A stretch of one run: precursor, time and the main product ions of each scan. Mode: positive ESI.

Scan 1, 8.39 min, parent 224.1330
79.056 ... 0.193
93.072 ... 0.629
97.971 ... 0.238
113.966 ... 1.000
121.067 ... 0.195
131.977 ... 0.214
141.962 ... 0.484
159.972 ... 0.568
165.058 ... 0.325
224.132 ... 0.857

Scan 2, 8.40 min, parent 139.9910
55.030 ... 0.121
57.936 ... 0.151
58.067 ... 1.000
69.071 ... 0.108
70.067 ... 0.234
72.082 ... 0.078
83.062 ... 0.360
114.967 ... 0.084
116.974 ... 0.422
123.094 ... 0.108

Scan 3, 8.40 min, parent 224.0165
56.944 ... 0.229
72.939 ... 0.223
93.072 ... 0.568
97.971 ... 0.248
113.966 ... 1.000
121.067 ... 0.261
131.977 ... 0.198
141.962 ... 0.578
159.972 ... 0.668
165.058 ... 0.327

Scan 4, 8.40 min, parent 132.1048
69.071 ... 0.060
72.082 ... 0.022
86.098 ... 1.000
88.006 ... 0.170
89.004 ... 0.109
97.011 ... 0.091
98.009 ... 0.046
115.966 ... 0.042
132.105 ... 0.030

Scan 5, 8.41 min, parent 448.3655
95.087 ... 0.059
122.075 ... 0.064
123.083 ... 0.077
150.070 ... 0.173
151.078 ... 1.000
152.086 ... 0.066
191.110 ... 0.207
412.339 ... 0.075
430.353 ... 0.362
448.363 ... 0.290

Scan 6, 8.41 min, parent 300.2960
57.071 ... 0.140
62.061 ... 1.000
71.087 ... 0.108
85.103 ... 0.054
95.087 ... 0.054
157.888 ... 0.050
232.815 ... 0.049
283.269 ... 0.103
300.295 ... 0.312

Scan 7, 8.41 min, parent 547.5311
57.071 ... 0.097
58.067 ... 0.090
67.056 ... 0.096
69.071 ... 0.072
81.071 ... 0.503
84.082 ... 0.201
95.087 ... 0.089
123.119 ... 0.710
474.440 ... 0.146
547.531 ... 1.000

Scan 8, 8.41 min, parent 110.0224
78.000 ... 0.233
87.006 ... 1.000
96.011 ... 0.089

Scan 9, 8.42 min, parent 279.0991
57.071 ... 0.032
67.056 ... 0.042
81.071 ... 0.057
108.047 ... 0.023
149.026 ... 0.300
173.055 ... 0.067
201.050 ... 0.294
219.041 ... 0.025
219.061 ... 0.377
279.099 ... 1.000

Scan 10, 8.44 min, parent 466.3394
55.056 ... 0.030
84.082 ... 0.054
95.087 ... 0.047
123.083 ... 0.057
151.078 ... 1.000
294.321 ... 0.173
312.332 ... 0.070
431.361 ... 0.066
448.328 ... 0.064
466.338 ... 0.107

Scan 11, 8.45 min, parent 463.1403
73.048 ... 0.356
91.059 ... 0.232
167.059 ... 0.200
223.068 ... 0.485
225.047 ... 1.000
267.005 ... 0.162
283.036 ... 0.141
285.015 ... 0.150
299.067 ... 0.761
355.076 ... 0.174

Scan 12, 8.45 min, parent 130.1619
57.071 ... 0.091
74.025 ... 0.020
74.098 ... 0.109
78.000 ... 0.054
84.083 ... 0.026
86.008 ... 0.018
87.006 ... 0.234
88.114 ... 0.396
113.966 ... 0.051
130.162 ... 1.000

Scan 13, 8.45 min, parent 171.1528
55.056 ... 0.181
72.046 ... 1.000
83.087 ... 0.226
89.073 ... 0.903
100.114 ... 0.064
142.864 ... 0.034
162.111 ... 0.033
171.152 ... 0.978

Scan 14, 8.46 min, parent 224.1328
79.056 ... 0.213
91.056 ... 0.216
93.072 ... 0.641
97.971 ... 0.242
113.966 ... 1.000
121.067 ... 0.211
141.962 ... 0.487
159.972 ... 0.589
165.058 ... 0.357
224.133 ... 0.912

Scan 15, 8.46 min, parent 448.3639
95.087 ... 0.048
122.075 ... 0.064
123.083 ... 0.073
150.071 ... 0.186
151.078 ... 1.000
152.086 ... 0.059
191.111 ... 0.178
412.341 ... 0.153
430.352 ... 0.668
448.363 ... 0.102

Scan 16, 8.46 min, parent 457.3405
69.071 ... 0.107
81.071 ... 0.125
95.088 ... 0.149
109.104 ... 0.124
137.099 ... 0.129
149.099 ... 0.138
165.094 ... 1.000
203.111 ... 0.128
205.127 ... 0.275
457.340 ... 0.158

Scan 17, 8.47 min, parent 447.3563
81.071 ... 0.116
95.087 ... 0.127
109.104 ... 0.075
123.083 ... 0.080
151.078 ... 1.000
167.073 ... 0.130
177.095 ... 0.231
191.110 ... 0.357
205.126 ... 0.163
430.353 ... 0.186

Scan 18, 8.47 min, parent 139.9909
55.030 ... 0.120
57.936 ... 0.097
58.067 ... 1.000
69.071 ... 0.107
70.067 ... 0.198
72.082 ... 0.102
83.062 ... 0.427
116.974 ... 0.464
123.094 ... 0.071

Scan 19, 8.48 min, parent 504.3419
67.056 ... 0.099
81.072 ... 0.221
93.072 ... 0.141
95.087 ... 0.236
109.103 ... 0.168
121.104 ... 0.113
151.078 ... 0.108
154.066 ... 0.103
169.090 ... 0.101
197.085 ... 1.000

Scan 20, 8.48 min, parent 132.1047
69.071 ... 0.053
86.098 ... 1.000
88.006 ... 0.194
89.004 ... 0.125
97.012 ... 0.076
98.009 ... 0.040
115.966 ... 0.043
132.104 ... 0.046

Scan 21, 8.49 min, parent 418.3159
109.103 ... 0.042
121.067 ... 0.102
136.091 ... 0.141
137.099 ... 0.109
164.086 ... 0.374
165.094 ... 1.000
177.094 ... 0.034
205.127 ... 0.081
400.305 ... 0.113
418.315 ... 0.763

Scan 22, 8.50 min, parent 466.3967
55.056 ... 0.078
69.071 ... 0.099
84.082 ... 0.220
98.986 ... 0.065
151.078 ... 1.000
155.014 ... 0.079
294.321 ... 0.735
312.332 ... 0.374
431.360 ... 0.068
448.327 ... 0.295

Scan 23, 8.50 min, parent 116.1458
57.071 ... 0.011
60.046 ... 0.014
70.067 ... 0.021
72.082 ... 0.027
74.098 ... 0.482
81.071 ... 0.022
98.098 ... 0.118
100.114 ... 0.017
116.146 ... 1.000

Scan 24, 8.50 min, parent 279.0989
81.072 ... 0.037
106.978 ... 0.028
149.026 ... 0.408
153.897 ... 0.031
173.055 ... 0.036
201.050 ... 0.272
219.061 ... 0.392
279.099 ... 1.000

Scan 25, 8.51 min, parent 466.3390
55.056 ... 0.114
69.071 ... 0.096
84.082 ... 0.235
98.986 ... 0.100
151.078 ... 0.843
155.014 ... 0.118
294.321 ... 1.000
312.332 ... 0.529
448.327 ... 0.415
466.338 ... 0.786

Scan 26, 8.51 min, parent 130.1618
57.071 ... 0.078
74.025 ... 0.013
74.098 ... 0.124
78.000 ... 0.042
84.083 ... 0.013
87.006 ... 0.159
88.114 ... 0.377
96.011 ... 0.019
113.966 ... 0.038
130.162 ... 1.000

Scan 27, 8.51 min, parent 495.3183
57.035 ... 0.087
67.056 ... 0.081
81.072 ... 0.192
83.087 ... 0.068
95.087 ... 0.088
98.986 ... 1.000
109.103 ... 0.072
155.013 ... 0.875
173.024 ... 0.170
229.051 ... 0.164

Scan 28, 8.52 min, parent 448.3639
95.088 ... 0.068
122.075 ... 0.058
123.083 ... 0.065
150.071 ... 0.219
151.078 ... 1.000
152.086 ... 0.088
191.111 ... 0.247
412.340 ... 0.204
430.352 ... 0.669
448.364 ... 0.112

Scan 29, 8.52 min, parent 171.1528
55.056 ... 0.234
72.046 ... 0.996
83.087 ... 0.326
89.073 ... 1.000
100.114 ... 0.073
171.153 ... 0.963

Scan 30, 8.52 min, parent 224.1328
56.944 ... 0.169
79.056 ... 0.157
93.072 ... 0.502
97.971 ... 0.205
113.966 ... 1.000
131.977 ... 0.168
141.962 ... 0.430
159.972 ... 0.557
165.058 ... 0.292
224.132 ... 0.655

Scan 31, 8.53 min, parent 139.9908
55.030 ... 0.105
57.936 ... 0.118
58.067 ... 1.000
69.071 ... 0.116
70.067 ... 0.141
72.082 ... 0.080
83.062 ... 0.394
96.083 ... 0.067
108.860 ... 0.052
116.974 ... 0.350

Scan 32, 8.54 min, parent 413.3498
55.056 ... 0.122
69.071 ... 0.239
81.071 ... 0.130
95.087 ... 0.173
151.078 ... 1.000
165.094 ... 0.639
177.095 ... 0.170
191.110 ... 0.305
205.126 ... 0.430
413.348 ... 0.550

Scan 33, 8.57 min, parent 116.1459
60.046 ... 0.015
70.066 ... 0.030
71.087 ... 0.013
72.082 ... 0.035
74.098 ... 0.448
81.072 ... 0.015
98.098 ... 0.124
100.114 ... 0.019
116.146 ... 1.000

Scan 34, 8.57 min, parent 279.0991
143.008 ... 0.028
149.026 ... 0.271
173.055 ... 0.050
201.051 ... 0.332
211.860 ... 0.025
219.061 ... 0.379
264.731 ... 0.024
279.099 ... 1.000

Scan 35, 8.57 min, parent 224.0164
56.944 ... 0.226
93.072 ... 0.622
97.971 ... 0.279
113.966 ... 1.000
121.067 ... 0.221
131.977 ... 0.212
141.961 ... 0.527
159.972 ... 0.570
165.058 ... 0.343
200.977 ... 0.223

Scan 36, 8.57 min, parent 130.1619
57.071 ... 0.102
70.067 ... 0.013
74.025 ... 0.024
74.098 ... 0.100
78.000 ... 0.042
84.082 ... 0.019
87.006 ... 0.190
88.114 ... 0.414
113.966 ... 0.035
130.162 ... 1.000

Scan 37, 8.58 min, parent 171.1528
55.056 ... 0.157
72.046 ... 1.000
83.087 ... 0.251
89.073 ... 0.826
100.114 ... 0.084
171.152 ... 0.961

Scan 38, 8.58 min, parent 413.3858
69.071 ... 0.244
149.099 ... 0.925
151.078 ... 1.000
165.094 ... 0.629
174.107 ... 0.147
177.094 ... 0.147
179.111 ... 0.173
189.131 ... 0.771
191.111 ... 0.298
205.126 ... 0.423

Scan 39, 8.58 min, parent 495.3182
57.035 ... 0.136
67.056 ... 0.086
81.072 ... 0.145
83.087 ... 0.088
95.087 ... 0.108
98.986 ... 1.000
109.104 ... 0.081
155.013 ... 0.882
173.024 ... 0.233
229.051 ... 0.209

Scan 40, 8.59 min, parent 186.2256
57.071 ... 0.110
74.098 ... 0.062
100.969 ... 0.021
114.959 ... 0.015
116.954 ... 0.014
118.970 ... 0.034
119.978 ... 0.042
128.146 ... 0.014
130.162 ... 0.162
186.225 ... 1.000

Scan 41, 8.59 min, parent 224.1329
56.944 ... 0.243
93.072 ... 0.581
97.971 ... 0.250
113.966 ... 1.000
131.977 ... 0.204
141.961 ... 0.605
159.972 ... 0.665
165.058 ... 0.233
200.977 ... 0.209
224.133 ... 0.749

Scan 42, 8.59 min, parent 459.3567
69.071 ... 0.185
81.071 ... 0.163
95.087 ... 0.129
107.088 ... 0.109
137.099 ... 0.111
149.099 ... 0.109
165.094 ... 1.000
177.094 ... 0.127
205.127 ... 0.118
441.343 ... 0.180

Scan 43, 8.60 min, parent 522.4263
69.071 ... 0.076
81.072 ... 0.073
95.087 ... 0.113
149.099 ... 0.159
165.094 ... 1.000
191.111 ... 0.091
205.126 ... 0.128
413.349 ... 0.082
441.345 ... 0.398
459.355 ... 0.650

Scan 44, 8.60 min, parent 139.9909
55.030 ... 0.100
57.936 ... 0.091
58.067 ... 1.000
69.071 ... 0.135
70.067 ... 0.249
72.082 ... 0.080
83.062 ... 0.394
97.078 ... 0.060
98.086 ... 0.058
116.974 ... 0.166

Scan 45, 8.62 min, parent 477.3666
55.056 ... 0.078
69.071 ... 0.129
81.071 ... 0.129
93.072 ... 0.083
107.087 ... 0.073
165.094 ... 1.000
166.098 ... 0.164
441.348 ... 0.111
459.357 ... 0.181
477.363 ... 0.390

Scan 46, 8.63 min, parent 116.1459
57.071 ... 0.017
58.066 ... 0.011
60.046 ... 0.013
70.067 ... 0.035
72.082 ... 0.026
74.098 ... 0.493
81.072 ... 0.021
98.098 ... 0.130
100.114 ... 0.027
116.146 ... 1.000

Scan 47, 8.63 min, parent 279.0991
87.072 ... 0.029
149.026 ... 0.359
173.055 ... 0.063
201.051 ... 0.344
202.166 ... 0.028
219.061 ... 0.394
279.099 ... 1.000

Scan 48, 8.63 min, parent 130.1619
57.071 ... 0.112
70.067 ... 0.016
74.025 ... 0.018
74.098 ... 0.114
78.000 ... 0.032
86.098 ... 0.015
87.006 ... 0.210
88.114 ... 0.395
113.966 ... 0.041
130.162 ... 1.000

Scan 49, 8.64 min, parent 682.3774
57.071 ... 0.682
83.051 ... 0.875
147.120 ... 0.493
239.051 ... 0.157
337.030 ... 0.726
393.093 ... 0.246
469.126 ... 0.154
525.191 ... 0.278
581.256 ... 0.633
637.317 ... 1.000

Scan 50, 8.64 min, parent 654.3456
57.071 ... 0.408
83.051 ... 0.379
91.056 ... 0.074
147.120 ... 0.292
337.030 ... 0.372
393.094 ... 0.171
469.127 ... 0.086
525.191 ... 0.161
581.254 ... 0.515
637.318 ... 1.000

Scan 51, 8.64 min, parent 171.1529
53.071 ... 0.027
55.056 ... 0.252
64.023 ... 0.026
72.046 ... 1.000
83.087 ... 0.283
89.073 ... 0.925
100.114 ... 0.062
171.152 ... 0.873

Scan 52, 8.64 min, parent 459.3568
69.071 ... 0.161
81.071 ... 0.126
95.087 ... 0.117
109.103 ... 0.097
149.099 ... 0.156
165.094 ... 1.000
177.095 ... 0.090
191.111 ... 0.107
205.126 ... 0.141
441.344 ... 0.213

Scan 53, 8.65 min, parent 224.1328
56.944 ... 0.223
72.939 ... 0.153
93.072 ... 0.475
97.971 ... 0.253
113.966 ... 1.000
131.977 ... 0.189
141.962 ... 0.471
159.972 ... 0.489
165.058 ... 0.202
224.133 ... 0.647

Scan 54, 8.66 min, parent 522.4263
55.056 ... 0.103
69.071 ... 0.103
149.099 ... 0.096
165.094 ... 1.000
191.111 ... 0.090
205.126 ... 0.127
413.349 ... 0.121
423.334 ... 0.100
441.346 ... 0.567
459.355 ... 0.909

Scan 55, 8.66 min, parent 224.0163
79.056 ... 0.168
93.072 ... 0.434
97.971 ... 0.267
113.966 ... 1.000
131.977 ... 0.198
141.962 ... 0.474
155.978 ... 0.180
159.972 ... 0.557
165.058 ... 0.169
200.977 ... 0.196

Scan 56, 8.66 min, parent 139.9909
55.030 ... 0.112
57.936 ... 0.082
58.067 ... 1.000
69.071 ... 0.131
70.067 ... 0.157
72.082 ... 0.098
83.062 ... 0.404
97.078 ... 0.073
116.974 ... 0.198
123.094 ... 0.062

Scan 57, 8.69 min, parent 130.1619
57.071 ... 0.106
74.098 ... 0.132
78.000 ... 0.024
84.083 ... 0.014
86.008 ... 0.011
86.098 ... 0.022
87.006 ... 0.140
88.114 ... 0.395
113.966 ... 0.031
130.162 ... 1.000

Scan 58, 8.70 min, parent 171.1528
55.056 ... 0.220
72.046 ... 1.000
83.087 ... 0.320
85.087 ... 0.033
89.073 ... 0.917
100.114 ... 0.051
171.153 ... 0.962

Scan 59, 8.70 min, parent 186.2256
50.987 ... 0.010
57.071 ... 0.114
74.098 ... 0.051
118.970 ... 0.029
119.978 ... 0.020
130.162 ... 0.160
149.997 ... 0.014
186.225 ... 1.000

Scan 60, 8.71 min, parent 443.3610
69.071 ... 0.174
81.071 ... 0.284
83.087 ... 0.103
95.087 ... 0.208
109.103 ... 0.171
149.099 ... 0.141
165.094 ... 1.000
177.094 ... 0.088
425.349 ... 0.095
443.360 ... 0.252

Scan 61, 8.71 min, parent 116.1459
58.066 ... 0.013
60.046 ... 0.015
70.067 ... 0.038
71.087 ... 0.014
72.082 ... 0.027
74.098 ... 0.447
81.071 ... 0.013
98.098 ... 0.139
100.114 ... 0.017
116.146 ... 1.000

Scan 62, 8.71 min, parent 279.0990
64.070 ... 0.021
92.951 ... 0.024
124.089 ... 0.027
149.027 ... 0.299
173.055 ... 0.088
201.050 ... 0.355
219.061 ... 0.360
279.099 ... 1.000

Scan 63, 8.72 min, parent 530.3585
81.071 ... 0.170
93.072 ... 0.292
95.087 ... 0.175
107.088 ... 0.195
109.103 ... 0.139
135.120 ... 0.157
151.078 ... 0.133
169.090 ... 0.131
197.085 ... 1.000
237.116 ... 0.135

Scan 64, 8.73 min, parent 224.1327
56.944 ... 0.201
93.072 ... 0.438
97.971 ... 0.309
113.966 ... 1.000
141.962 ... 0.523
155.978 ... 0.198
159.973 ... 0.639
165.058 ... 0.238
200.976 ... 0.229
224.133 ... 0.609

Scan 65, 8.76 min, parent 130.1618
57.071 ... 0.113
74.025 ... 0.014
74.098 ... 0.127
78.000 ... 0.029
84.083 ... 0.015
87.006 ... 0.190
88.114 ... 0.396
96.011 ... 0.013
113.966 ... 0.037
130.162 ... 1.000

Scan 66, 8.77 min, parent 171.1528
55.056 ... 0.214
72.046 ... 0.936
83.087 ... 0.287
89.073 ... 0.875
100.114 ... 0.088
107.933 ... 0.031
171.153 ... 1.000

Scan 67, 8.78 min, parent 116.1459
57.071 ... 0.011
60.046 ... 0.013
70.067 ... 0.034
72.082 ... 0.039
74.098 ... 0.459
81.071 ... 0.025
98.098 ... 0.171
100.114 ... 0.014
116.146 ... 1.000

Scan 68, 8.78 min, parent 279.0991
63.925 ... 0.019
124.089 ... 0.021
139.846 ... 0.023
149.027 ... 0.224
173.054 ... 0.071
201.050 ... 0.292
216.859 ... 0.023
219.061 ... 0.323
279.098 ... 1.000

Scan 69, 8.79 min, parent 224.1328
56.944 ... 0.223
72.939 ... 0.186
93.072 ... 0.315
97.971 ... 0.268
113.966 ... 1.000
141.962 ... 0.453
155.978 ... 0.195
159.972 ... 0.477
165.058 ... 0.224
224.132 ... 0.503

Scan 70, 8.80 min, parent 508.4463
69.071 ... 0.120
81.072 ... 0.047
83.087 ... 0.068
109.103 ... 0.052
149.099 ... 0.078
163.115 ... 0.045
165.094 ... 1.000
205.126 ... 0.066
389.314 ... 0.125
427.365 ... 0.637

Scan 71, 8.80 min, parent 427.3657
55.056 ... 0.099
69.071 ... 0.352
81.071 ... 0.070
83.087 ... 0.118
137.099 ... 0.086
149.099 ... 0.098
165.094 ... 1.000
191.111 ... 0.067
205.126 ... 0.094
427.365 ... 0.124

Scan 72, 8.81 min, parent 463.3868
55.056 ... 0.105
69.071 ... 0.288
81.072 ... 0.075
83.087 ... 0.125
137.099 ... 0.068
149.099 ... 0.092
165.094 ... 1.000
191.111 ... 0.069
205.127 ... 0.103
427.365 ... 0.407

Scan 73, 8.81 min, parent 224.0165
56.944 ... 0.283
72.939 ... 0.185
93.072 ... 0.337
97.971 ... 0.302
113.966 ... 1.000
141.961 ... 0.597
155.978 ... 0.177
159.972 ... 0.665
165.057 ... 0.158
200.976 ... 0.232

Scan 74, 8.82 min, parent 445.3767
55.056 ... 0.133
57.071 ... 0.088
69.071 ... 0.325
81.072 ... 0.100
83.087 ... 0.139
97.103 ... 0.086
149.099 ... 0.129
165.094 ... 1.000
205.126 ... 0.139
427.365 ... 0.239

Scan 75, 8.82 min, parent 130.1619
57.071 ... 0.094
70.067 ... 0.013
74.025 ... 0.011
74.098 ... 0.108
78.000 ... 0.039
86.098 ... 0.015
87.006 ... 0.112
88.114 ... 0.397
113.966 ... 0.027
130.162 ... 1.000

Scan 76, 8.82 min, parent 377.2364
57.071 ... 1.000
79.062 ... 0.037
99.008 ... 0.043
100.078 ... 0.119
156.142 ... 0.816
336.085 ... 0.046

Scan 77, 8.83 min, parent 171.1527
55.056 ... 0.192
63.891 ... 0.032
72.046 ... 0.920
83.087 ... 0.273
89.073 ... 0.804
100.114 ... 0.108
171.153 ... 1.000

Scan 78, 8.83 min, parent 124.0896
56.051 ... 0.043
83.062 ... 0.163
107.063 ... 0.058
124.090 ... 1.000

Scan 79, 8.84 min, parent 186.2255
57.071 ... 0.109
74.098 ... 0.038
100.969 ... 0.015
118.970 ... 0.023
119.977 ... 0.027
128.146 ... 0.015
130.162 ... 0.162
131.886 ... 0.010
176.007 ... 0.010
186.225 ... 1.000

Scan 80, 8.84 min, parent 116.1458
57.071 ... 0.017
60.046 ... 0.015
70.067 ... 0.040
72.082 ... 0.049
74.098 ... 0.463
75.057 ... 0.024
81.071 ... 0.020
98.098 ... 0.181
100.114 ... 0.018
116.146 ... 1.000

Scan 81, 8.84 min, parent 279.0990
57.071 ... 0.028
61.935 ... 0.020
105.072 ... 0.022
124.089 ... 0.031
149.026 ... 0.259
173.056 ... 0.041
201.050 ... 0.289
204.048 ... 0.029
219.062 ... 0.377
279.099 ... 1.000

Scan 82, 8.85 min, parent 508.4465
55.056 ... 0.055
57.071 ... 0.048
69.071 ... 0.163
81.071 ... 0.049
83.087 ... 0.069
149.099 ... 0.084
163.115 ... 0.056
165.094 ... 0.889
205.127 ... 0.130
427.365 ... 1.000

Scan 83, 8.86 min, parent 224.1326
56.944 ... 0.232
72.939 ... 0.174
93.072 ... 0.312
97.971 ... 0.299
113.966 ... 1.000
131.977 ... 0.248
141.962 ... 0.574
159.972 ... 0.689
200.976 ... 0.171
224.133 ... 0.423

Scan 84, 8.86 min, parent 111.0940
69.046 ... 0.015
69.995 ... 0.007
70.067 ... 0.190
83.062 ... 0.017
88.006 ... 0.014
93.047 ... 0.035
97.012 ... 0.010
111.094 ... 1.000

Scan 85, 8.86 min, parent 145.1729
62.930 ... 0.368
72.082 ... 0.029
100.078 ... 0.030
100.114 ... 0.314
103.958 ... 0.064
121.969 ... 1.000

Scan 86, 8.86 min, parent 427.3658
55.056 ... 0.094
69.071 ... 0.318
81.072 ... 0.072
83.087 ... 0.108
137.099 ... 0.071
149.099 ... 0.084
165.094 ... 1.000
191.111 ... 0.072
205.126 ... 0.105
427.365 ... 0.147

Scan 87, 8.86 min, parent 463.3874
55.056 ... 0.130
57.071 ... 0.070
69.071 ... 0.316
81.071 ... 0.070
83.087 ... 0.151
149.099 ... 0.114
163.115 ... 0.081
165.094 ... 1.000
205.126 ... 0.122
427.365 ... 0.413

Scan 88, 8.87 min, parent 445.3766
55.056 ... 0.116
69.071 ... 0.270
81.071 ... 0.082
83.087 ... 0.118
137.099 ... 0.079
149.099 ... 0.120
163.115 ... 0.080
165.094 ... 1.000
205.126 ... 0.124
427.366 ... 0.252

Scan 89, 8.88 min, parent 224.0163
56.944 ... 0.211
72.939 ... 0.150
93.072 ... 0.284
97.971 ... 0.284
113.966 ... 1.000
131.977 ... 0.166
141.962 ... 0.344
155.978 ... 0.167
159.972 ... 0.384
200.976 ... 0.139

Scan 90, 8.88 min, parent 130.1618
57.071 ... 0.099
74.025 ... 0.009
74.098 ... 0.113
78.000 ... 0.009
86.098 ... 0.016
87.006 ... 0.096
88.114 ... 0.418
96.011 ... 0.009
113.966 ... 0.017
130.162 ... 1.000

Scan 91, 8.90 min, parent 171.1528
55.056 ... 0.240
72.046 ... 0.975
83.087 ... 0.252
89.073 ... 0.995
100.114 ... 0.157
148.086 ... 0.030
171.153 ... 1.000

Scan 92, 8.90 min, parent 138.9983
55.936 ... 0.238
56.944 ... 1.000
70.066 ... 0.281
72.939 ... 0.355
81.046 ... 0.379
98.073 ... 0.697
98.098 ... 0.509
111.094 ... 0.322
113.966 ... 0.873
131.978 ... 0.296

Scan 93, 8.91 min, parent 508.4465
57.071 ... 0.076
69.071 ... 0.133
83.087 ... 0.092
95.087 ... 0.059
97.103 ... 0.065
163.115 ... 0.061
165.094 ... 1.000
205.126 ... 0.103
427.365 ... 0.515
445.378 ... 0.324

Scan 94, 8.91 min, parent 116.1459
57.071 ... 0.016
60.046 ... 0.016
70.067 ... 0.040
72.082 ... 0.032
74.098 ... 0.472
81.072 ... 0.023
98.073 ... 0.012
98.098 ... 0.192
100.114 ... 0.010
116.146 ... 1.000

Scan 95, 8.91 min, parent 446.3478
69.071 ... 0.156
95.087 ... 0.102
123.083 ... 0.086
150.071 ... 0.191
151.078 ... 1.000
165.094 ... 0.583
166.098 ... 0.170
191.110 ... 0.193
428.331 ... 0.159
446.346 ... 0.577

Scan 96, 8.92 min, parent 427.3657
55.056 ... 0.089
69.071 ... 0.149
81.071 ... 0.064
83.087 ... 0.116
95.088 ... 0.062
137.099 ... 0.061
149.099 ... 0.063
165.094 ... 1.000
205.127 ... 0.082
427.366 ... 0.081

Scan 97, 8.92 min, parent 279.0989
71.039 ... 0.026
101.099 ... 0.026
149.026 ... 0.280
173.055 ... 0.061
201.051 ... 0.305
219.061 ... 0.393
279.099 ... 1.000

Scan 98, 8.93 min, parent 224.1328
56.944 ... 0.177
72.939 ... 0.178
93.072 ... 0.298
97.971 ... 0.290
113.966 ... 1.000
131.977 ... 0.252
141.961 ... 0.632
155.977 ... 0.170
159.972 ... 0.670
224.132 ... 0.408

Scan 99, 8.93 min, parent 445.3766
55.056 ... 0.128
69.071 ... 0.229
81.071 ... 0.087
83.087 ... 0.125
137.099 ... 0.081
149.099 ... 0.100
165.094 ... 1.000
191.111 ... 0.086
205.126 ... 0.123
427.366 ... 0.114

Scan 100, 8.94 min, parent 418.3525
69.071 ... 0.065
81.072 ... 0.052
95.087 ... 0.045
108.059 ... 0.045
136.055 ... 0.135
137.063 ... 0.413
138.070 ... 0.146
150.070 ... 0.048
177.095 ... 0.306
400.341 ... 1.000

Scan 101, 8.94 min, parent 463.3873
55.056 ... 0.111
69.071 ... 0.258
83.087 ... 0.111
95.087 ... 0.080
149.099 ... 0.126
165.094 ... 1.000
177.095 ... 0.075
191.110 ... 0.114
205.126 ... 0.111
427.364 ... 0.227

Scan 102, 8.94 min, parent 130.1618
57.071 ... 0.095
74.098 ... 0.121
78.000 ... 0.022
85.066 ... 0.011
87.006 ... 0.086
88.114 ... 0.414
113.966 ... 0.024
130.162 ... 1.000

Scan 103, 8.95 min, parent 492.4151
55.056 ... 0.131
57.071 ... 0.171
69.071 ... 0.443
81.072 ... 0.145
83.087 ... 0.236
97.103 ... 0.126
137.062 ... 0.117
151.078 ... 0.184
167.074 ... 0.814
429.345 ... 1.000

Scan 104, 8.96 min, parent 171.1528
55.056 ... 0.170
69.988 ... 0.029
72.046 ... 1.000
74.103 ... 0.029
83.087 ... 0.280
89.073 ... 0.834
100.114 ... 0.138
171.153 ... 0.992

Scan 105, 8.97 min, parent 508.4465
57.071 ... 0.079
69.071 ... 0.201
83.087 ... 0.131
95.088 ... 0.062
149.099 ... 0.096
165.094 ... 1.000
191.111 ... 0.102
205.127 ... 0.114
427.365 ... 0.423
445.377 ... 0.157

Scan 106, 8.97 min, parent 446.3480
55.056 ... 0.111
69.071 ... 0.242
81.072 ... 0.103
83.087 ... 0.163
151.078 ... 0.425
165.094 ... 1.000
166.098 ... 0.363
191.111 ... 0.127
428.378 ... 0.125
446.346 ... 0.250

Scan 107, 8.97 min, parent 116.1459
57.071 ... 0.013
60.046 ... 0.011
70.067 ... 0.027
71.087 ... 0.018
72.082 ... 0.040
74.098 ... 0.459
81.071 ... 0.025
98.098 ... 0.218
100.114 ... 0.023
116.146 ... 1.000

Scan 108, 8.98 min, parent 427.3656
69.071 ... 0.180
81.072 ... 0.073
83.087 ... 0.075
137.099 ... 0.093
149.099 ... 0.078
151.079 ... 0.106
165.094 ... 1.000
208.058 ... 0.057
348.983 ... 0.061
427.366 ... 0.250

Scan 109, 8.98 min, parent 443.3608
81.071 ... 0.183
95.087 ... 0.134
109.103 ... 0.131
149.099 ... 0.145
165.094 ... 1.000
177.094 ... 0.082
191.110 ... 0.070
205.126 ... 0.244
425.348 ... 0.069
443.361 ... 0.166

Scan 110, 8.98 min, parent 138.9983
56.051 ... 0.177
56.944 ... 0.226
57.046 ... 0.158
72.939 ... 0.126
81.047 ... 0.272
97.078 ... 0.147
98.073 ... 1.000
111.094 ... 0.105
113.966 ... 0.224
122.074 ... 0.459

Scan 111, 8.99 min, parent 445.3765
55.056 ... 0.101
57.071 ... 0.091
69.071 ... 0.181
81.071 ... 0.100
83.087 ... 0.113
149.099 ... 0.081
163.115 ... 0.113
165.094 ... 1.000
205.126 ... 0.172
427.366 ... 0.238

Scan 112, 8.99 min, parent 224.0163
56.944 ... 0.249
72.939 ... 0.235
93.072 ... 0.212
97.971 ... 0.246
113.966 ... 1.000
131.977 ... 0.222
141.962 ... 0.465
155.978 ... 0.171
159.972 ... 0.551
200.976 ... 0.107

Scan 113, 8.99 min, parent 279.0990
51.021 ... 0.017
59.904 ... 0.017
100.892 ... 0.019
124.090 ... 0.027
149.027 ... 0.202
173.056 ... 0.063
201.051 ... 0.323
219.061 ... 0.362
228.219 ... 0.023
279.099 ... 1.000

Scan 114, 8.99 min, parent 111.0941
69.046 ... 0.014
70.067 ... 0.176
83.062 ... 0.021
88.006 ... 0.017
93.047 ... 0.024
94.067 ... 0.008
96.070 ... 0.006
111.094 ... 1.000

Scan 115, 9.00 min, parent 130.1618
57.071 ... 0.108
70.067 ... 0.008
72.082 ... 0.016
74.025 ... 0.010
74.098 ... 0.117
78.000 ... 0.016
86.098 ... 0.009
87.006 ... 0.076
88.114 ... 0.397
130.162 ... 1.000

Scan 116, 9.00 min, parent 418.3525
69.071 ... 0.114
81.071 ... 0.100
121.067 ... 0.099
136.055 ... 0.333
137.062 ... 0.837
138.070 ... 0.370
150.070 ... 0.169
177.095 ... 0.639
400.341 ... 0.594
418.352 ... 1.000

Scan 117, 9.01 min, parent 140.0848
55.030 ... 0.142
58.067 ... 1.000
69.071 ... 0.109
70.067 ... 0.161
72.082 ... 0.098
83.062 ... 0.366
97.078 ... 0.068
98.073 ... 0.098
116.974 ... 0.171
123.094 ... 0.085

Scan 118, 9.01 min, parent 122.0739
56.051 ... 0.499
57.035 ... 0.168
61.064 ... 0.142
81.046 ... 0.171
104.073 ... 0.492
105.072 ... 0.702
107.075 ... 0.167
113.979 ... 0.145
122.074 ... 1.000

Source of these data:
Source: Mus musculus
Instrument: Q Exactive
Study: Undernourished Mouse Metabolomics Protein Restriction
